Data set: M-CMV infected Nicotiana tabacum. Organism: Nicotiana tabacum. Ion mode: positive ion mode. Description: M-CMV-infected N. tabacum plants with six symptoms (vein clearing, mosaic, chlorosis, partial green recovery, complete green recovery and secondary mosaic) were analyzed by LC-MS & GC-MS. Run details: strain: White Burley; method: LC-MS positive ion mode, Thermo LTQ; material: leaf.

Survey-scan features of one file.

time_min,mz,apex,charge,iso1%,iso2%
6.23,463.4,1.3e4,-,-,-
6.24,741.7,2.6e4,-,-,-
6.24,224.0,2.6e4,-,-,-
6.24,794.6,2.2e4,-,-,-
6.24,784.4,2.1e4,-,-,-
6.24,791.7,2.0e4,-,-,-
6.24,840.5,2.0e4,-,-,-
6.24,446.4,1.3e4,-,-,-
6.25,903.4,3.8e4,-,-,-
6.25,642.4,2.9e4,1,65,-
6.25,637.6,2.8e4,-,-,-
6.25,192.1,2.2e4,-,-,-
6.25,828.4,1.7e4,-,-,-
6.25,629.8,1.4e4,-,-,-
6.25,896.3,1.4e4,-,-,-
6.25,821.8,1.3e4,-,-,-
6.25,890.7,1.2e4,-,-,-
6.25,758.4,1.2e4,-,-,-
6.26,877.8,4.2e4,-,-,-
6.26,937.8,3.4e4,1,69,-
6.26,788.8,1.3e4,-,-,-
6.26,942.3,1.3e4,-,-,-
6.26,857.4,1.2e4,-,-,-
6.26,872.7,6.1e4,1,49,-
6.26,905.1,5.1e4,-,-,-
6.26,887.8,3.8e4,-,-,-
6.26,666.4,3.6e4,-,-,-
6.26,882.3,3.0e4,-,-,-
6.26,764.5,2.9e4,-,-,-
6.26,950.9,2.3e4,1,63,-
6.26,445.4,2.1e4,-,-,-
6.26,681.7,2.1e4,1,52,-
6.26,933.4,2.0e4,-,-,-
6.26,756.4,2.0e4,-,-,-
6.26,683.8,2.0e4,1,57,-
6.26,953.6,2.0e4,1,47,-
6.26,704.6,1.8e4,-,-,-
6.26,823.7,1.8e4,-,-,-
6.26,847.7,1.8e4,-,-,-
6.26,598.8,1.7e4,-,-,-
6.26,930.2,1.7e4,-,-,-
6.26,829.7,1.6e4,-,-,-
6.26,835.9,1.6e4,-,-,-
6.26,444.3,1.6e4,-,-,-
6.26,809.6,1.5e4,-,-,-
6.26,834.1,1.5e4,-,-,-
6.26,686.5,1.5e4,-,-,-
6.26,814.5,1.5e4,-,-,-
6.26,654.5,1.4e4,-,-,-
6.26,633.8,1.2e4,-,-,-
6.26,884.5,1.2e4,-,-,-
6.27,802.7,3.5e4,-,-,-
6.27,141.0,2.9e4,-,-,-
6.27,640.5,2.8e4,-,-,-
6.27,822.2,1.6e4,-,-,-
6.27,790.5,1.4e4,-,-,-
6.27,856.4,1.3e4,-,-,-
6.28,155.0,4.2e4,-,-,-
6.28,637.9,3.8e4,-,-,-
6.28,738.5,2.4e4,1,47,-
6.28,784.9,2.3e4,-,-,-
6.28,218.1,1.9e4,-,-,-
6.28,948.6,1.8e4,-,-,-
6.28,860.9,1.6e4,-,-,-
6.28,554.7,1.4e4,-,-,-
6.28,219.0,1.4e4,-,-,-
6.28,970.6,1.2e4,-,-,-
6.28,776.7,1.2e4,-,-,-
6.29,200.9,6.9e4,-,-,-
6.29,698.4,6.3e4,-,-,-
6.29,853.5,1.9e4,-,-,-
6.29,409.0,1.8e4,-,-,-
6.29,867.6,1.3e4,-,-,-
6.29,853.9,3.3e4,-,-,-
6.29,483.1,1.8e4,-,-,-
6.29,912.1,1.3e4,-,-,-
6.30,205.1,3.8e4,-,-,-
6.30,394.6,2.9e4,-,-,-
6.30,615.8,2.8e4,-,-,-
6.30,212.1,2.0e4,-,-,-
6.30,500.1,1.9e4,-,-,-
6.30,207.0,1.6e4,-,-,-
6.30,599.3,1.5e4,-,-,-
6.30,931.1,1.4e4,-,-,-
6.31,203.0,2.5e4,-,-,-
6.31,305.2,2.0e4,-,-,-
6.31,601.3,1.9e4,1,43,-
6.31,499.8,1.5e4,-,-,-
6.31,598.5,1.4e4,-,-,-
6.31,286.4,1.4e4,-,-,-
6.31,200.1,3.2e4,-,-,-
6.34,166.1,1.4e4,-,-,-
6.34,165.0,3.7e4,-,-,-
6.34,86.3,3.5e4,-,-,-
6.35,98.8,3.1e4,-,-,-
6.35,227.1,1.2e4,-,-,-
6.36,324.4,1.9e4,-,-,-
6.37,246.0,1.3e4,-,-,-
6.39,105.0,2.6e4,-,-,-
6.39,312.0,1.2e4,-,-,-
6.39,211.9,1.2e4,-,-,-
6.40,295.1,4.0e4,-,-,-
6.40,94.2,3.7e4,-,-,-
6.40,194.0,3.2e4,-,-,-
6.40,105.9,4.4e4,-,-,-
6.40,92.2,3.8e4,-,-,-
6.40,232.0,1.6e4,-,-,-
6.40,286.0,1.4e4,-,-,-
6.43,247.0,1.4e4,-,-,-
6.43,245.3,1.4e4,-,-,-
6.43,238.1,1.3e4,-,-,-
6.43,293.1,1.3e4,-,-,-
6.44,115.4,6.2e4,-,-,-
6.44,296.9,1.3e4,-,-,-
6.44,310.0,1.3e4,-,-,-
6.45,188.0,2.1e4,-,-,-
6.45,90.1,5.2e4,-,-,-
6.45,216.1,2.0e4,-,-,-
6.46,212.9,4.5e4,-,-,-
6.46,339.8,1.3e4,-,-,-
6.46,309.0,1.2e4,-,-,-
6.47,82.8,4.5e4,-,-,-
6.48,287.0,2.1e4,-,-,-
6.48,303.5,2.2e4,-,-,-
6.48,236.1,1.9e4,-,-,-
6.48,240.2,1.4e4,-,-,-
6.50,105.2,2.5e4,-,-,-
6.54,245.9,2.6e4,-,-,-
6.59,245.4,1.5e4,-,-,-
6.65,286.4,1.7e4,-,-,-
6.65,241.2,1.3e4,-,-,-
6.66,278.5,4.8e4,-,-,-
6.66,115.3,3.9e4,-,-,-
6.67,210.9,1.8e4,-,-,-
6.70,295.8,3.6e4,-,-,-
6.70,209.2,2.2e4,-,-,-
6.70,233.1,1.2e4,-,-,-
6.79,295.1,2.1e4,-,-,-
7.06,303.5,1.3e4,-,-,-
7.12,303.5,1.2e4,-,-,-
